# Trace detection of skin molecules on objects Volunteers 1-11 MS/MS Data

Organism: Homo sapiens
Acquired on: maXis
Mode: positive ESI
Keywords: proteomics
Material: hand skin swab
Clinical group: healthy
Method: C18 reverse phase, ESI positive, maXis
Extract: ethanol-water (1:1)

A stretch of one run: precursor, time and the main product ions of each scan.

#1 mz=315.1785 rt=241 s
315.176:100 222.112:48 234.072:38 296.191:37 198.192:35 297.092:34 227.902:33 295.186:33 170.920:32 267.099:32 198.028:31 270.176:31 277.141:31 294.100:31 105.067:29 110.972:29 186.092:28 120.064:27 285.138:27 297.182:26 199.085:25 295.220:24

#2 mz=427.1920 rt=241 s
425.217:100 427.195:78 137.060:60 367.133:37 268.114:36 372.261:36 139.112:36 89.058:33 300.024:33 114.116:33 325.118:33 227.065:32 414.230:32 165.127:31 389.207:31 207.094:30 309.048:30 385.102:30 425.286:30 121.068:30 330.060:30 335.182:28

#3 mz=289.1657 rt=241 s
143.109:100 101.060:44 244.911:44 182.080:44 229.126:44 260.082:39 136.075:37 129.051:36 170.081:35 171.099:33 247.064:32 129.093:31 262.117:30 170.159:29 217.116:28 279.145:28 253.140:27 93.060:26 188.073:26 255.093:23

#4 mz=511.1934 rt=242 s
511.195:100 509.301:8 496.173:7 474.172:6 129.088:6 325.157:6 496.344:6 509.164:6 89.054:6 121.079:6 350.154:6 176.141:6 282.100:6 287.153:6 367.144:6 438.907:6 453.260:6 458.347:6 176.075:5 303.125:5 447.305:5 131.080:5

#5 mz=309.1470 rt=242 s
309.150:100 264.075:22 161.066:21 268.114:19 198.042:19 162.072:18 137.060:17 159.108:17 141.092:17 249.184:17 267.096:17 119.094:16 184.849:16 235.125:16 105.075:16 175.074:16 149.054:16 224.078:16 257.105:16 133.062:15 258.123:14 284.091:14

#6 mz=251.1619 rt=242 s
251.159:100 178.060:44 190.083:44 143.072:38 206.151:32 233.077:32 171.011:32 223.064:30 224.886:28 235.089:28 209.949:26 212.997:25 231.111:23 234.958:23 142.124:21 249.009:21 175.111:18

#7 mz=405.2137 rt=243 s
403.207:100 203.091:78 387.205:64 259.211:63 365.195:59 387.269:59 189.146:58 316.115:58 150.900:56 302.187:55 349.161:54 209.019:52 376.274:51 210.085:50 296.160:50 111.043:48 246.052:48 385.153:48 277.121:47 153.092:45 178.044:45 199.107:45

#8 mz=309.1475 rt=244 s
309.146:100 179.081:89 107.052:73 161.081:67 170.076:66 175.148:66 275.194:62 267.105:60 137.055:58 221.125:56 212.078:55 278.112:55 111.085:54 121.070:54 215.106:54 307.141:54 147.044:53 251.160:52 273.212:52 235.073:49 293.258:48 263.080:47

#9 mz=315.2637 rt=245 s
212.203:100 213.202:32 198.188:17 155.144:13 273.896:11 251.866:11 171.120:10 243.091:10 161.063:9 296.126:9 297.199:9 198.048:9 229.153:9 186.027:8 273.103:8 313.159:8 129.054:8 141.127:8 241.098:8 298.201:7 210.116:7 149.059:7

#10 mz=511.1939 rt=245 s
511.196:100 495.201:11 496.176:10 272.062:9 267.180:8 509.320:8 503.258:7 177.110:7 339.119:7 339.192:7 262.088:7 347.209:7 85.066:7 399.985:6 439.098:6 309.173:6 346.106:6 357.133:6 376.085:6 243.118:6 274.150:6 322.080:6

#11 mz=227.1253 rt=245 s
227.123:100 130.014:22 155.102:20 163.941:19 205.019:18 173.129:18 217.151:17 162.029:17 113.073:16 184.979:8 172.079:3

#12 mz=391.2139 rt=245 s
391.213:100 389.192:37 184.795:33 121.027:32 365.093:31 179.081:30 376.228:28 177.133:27 127.076:27 337.673:26 317.177:26 355.219:25 373.223:25 95.082:25 374.267:25 209.100:24 350.854:24 373.195:24 264.078:24 336.075:24 353.142:24 377.189:23
